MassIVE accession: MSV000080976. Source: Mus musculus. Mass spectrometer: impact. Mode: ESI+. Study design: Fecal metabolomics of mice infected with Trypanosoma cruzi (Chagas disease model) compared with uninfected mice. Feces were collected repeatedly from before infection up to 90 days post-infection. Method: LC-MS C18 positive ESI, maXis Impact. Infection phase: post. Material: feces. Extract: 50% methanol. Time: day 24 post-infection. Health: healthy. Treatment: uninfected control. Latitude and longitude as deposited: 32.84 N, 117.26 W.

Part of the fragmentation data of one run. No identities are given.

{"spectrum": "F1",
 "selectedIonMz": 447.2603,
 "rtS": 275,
 "mz": [447.2581, 376.2409, 375.2371, 253.1945, 140.1113, 124.0797, 110.0758],
 "i": [919, 222, 999, 43, 49, 80, 72]}

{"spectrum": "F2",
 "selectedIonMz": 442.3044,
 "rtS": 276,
 "mz": [423.2885, 375.2365, 323.0941, 301.0653, 299.1382, 260.0351, 250.1456, 242.0300, 206.1172, 177.0585, 159.1169, 147.1187, 137.0640, 133.1053, 131.0742, 124.0806, 121.1042, 111.0596],
 "i": [83, 999, 105, 125, 58, 81, 95, 55, 57, 153, 59, 78, 172, 68, 277, 151, 69, 74]}

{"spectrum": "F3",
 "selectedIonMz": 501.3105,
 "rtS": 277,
 "mz": [363.1589, 345.1486, 337.2575, 274.1657, 273.1625, 246.1716, 245.1682, 229.1587, 218.1764, 217.1734, 134.1006, 132.0852, 126.0277, 120.0856, 116.0751, 98.1009, 86.1010],
 "i": [48, 100, 65, 107, 519, 216, 999, 112, 88, 547, 149, 155, 48, 41, 213, 295, 55]}

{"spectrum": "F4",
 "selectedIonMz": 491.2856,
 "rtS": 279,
 "mz": [491.2852, 489.3179, 420.2664, 419.2643, 369.1983, 351.2351, 351.1857, 333.2255, 233.1656, 209.1363, 149.1011, 126.0259],
 "i": [999, 36, 230, 852, 63, 34, 63, 44, 41, 69, 46, 48]}

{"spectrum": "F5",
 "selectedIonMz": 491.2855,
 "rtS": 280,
 "mz": [491.2835, 421.2660, 420.2661, 419.2624, 369.1961, 368.1378, 367.1294, 351.1843],
 "i": [999, 36, 177, 724, 37, 55, 101, 38]}

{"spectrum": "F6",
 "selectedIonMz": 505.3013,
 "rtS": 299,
 "mz": [505.3002, 503.2956, 502.3182, 448.3039, 447.2950, 435.2816, 434.2850, 433.2773, 429.2918, 369.1939, 355.2654, 197.1311, 173.1344, 147.1187, 145.1074, 121.1061, 109.1040],
 "i": [999, 42, 17, 19, 100, 14, 104, 320, 20, 13, 30, 16, 14, 18, 14, 16, 14]}

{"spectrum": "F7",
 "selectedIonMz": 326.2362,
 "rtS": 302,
 "mz": [177.1298, 159.1194, 151.1157, 149.1368, 135.1200, 135.0847, 133.1057, 132.1060, 131.0893, 121.1055, 107.0898, 105.0739, 95.0901, 93.0746, 91.0589, 86.1011, 83.0542, 79.0597],
 "i": [305, 335, 325, 501, 415, 210, 835, 654, 313, 162, 336, 147, 151, 440, 174, 999, 145, 140]}

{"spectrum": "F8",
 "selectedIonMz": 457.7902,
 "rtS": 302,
 "mz": [447.2464, 431.2667, 390.2554, 389.2513, 387.2383, 355.2664, 159.1224, 149.1001, 147.1211, 131.0747],
 "i": [62, 60, 103, 999, 51, 85, 73, 167, 63, 123]}

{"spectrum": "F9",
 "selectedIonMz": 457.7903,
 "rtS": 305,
 "mz": [455.2506, 447.2451, 429.2303, 390.2602, 389.2528, 387.2361, 373.2767, 355.2656, 189.1297, 185.1358, 161.1358, 159.1213, 149.1367, 149.0992, 147.1198, 137.0996, 135.1207, 131.0738],
 "i": [82, 114, 67, 85, 999, 106, 62, 118, 137, 76, 66, 85, 89, 398, 101, 109, 79, 98]}

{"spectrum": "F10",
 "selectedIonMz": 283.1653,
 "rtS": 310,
 "mz": [233.1340, 232.1252, 224.1281, 223.1181, 215.1228, 206.1176, 203.1050, 200.1195, 197.1125, 196.0984, 187.1103, 159.1201, 145.1049, 133.1056, 119.0900, 107.0893, 105.0746, 95.0905],
 "i": [335, 146, 999, 173, 742, 415, 168, 185, 202, 181, 196, 169, 173, 169, 142, 140, 167, 140]}

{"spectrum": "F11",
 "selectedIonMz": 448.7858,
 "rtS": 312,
 "mz": [447.2434, 446.7834, 446.2741, 430.2370, 429.2330, 411.2228, 373.2742, 356.2677, 355.2651, 337.2542, 253.1962, 161.1366, 159.1203, 147.1210, 145.1045, 140.1105, 133.1062, 124.0792],
 "i": [999, 57, 100, 124, 338, 87, 56, 90, 238, 48, 106, 70, 151, 82, 53, 118, 57, 161]}

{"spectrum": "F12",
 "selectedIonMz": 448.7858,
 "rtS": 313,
 "mz": [447.2426, 446.2675, 430.2344, 429.2320, 411.2241, 373.2757, 356.2687, 355.2634, 253.1939, 161.1356, 159.1208, 147.1200, 145.1040, 140.1116, 138.0950, 133.1052, 124.0791, 107.0906],
 "i": [999, 140, 114, 357, 109, 94, 97, 337, 124, 89, 107, 58, 74, 228, 61, 64, 262, 60]}
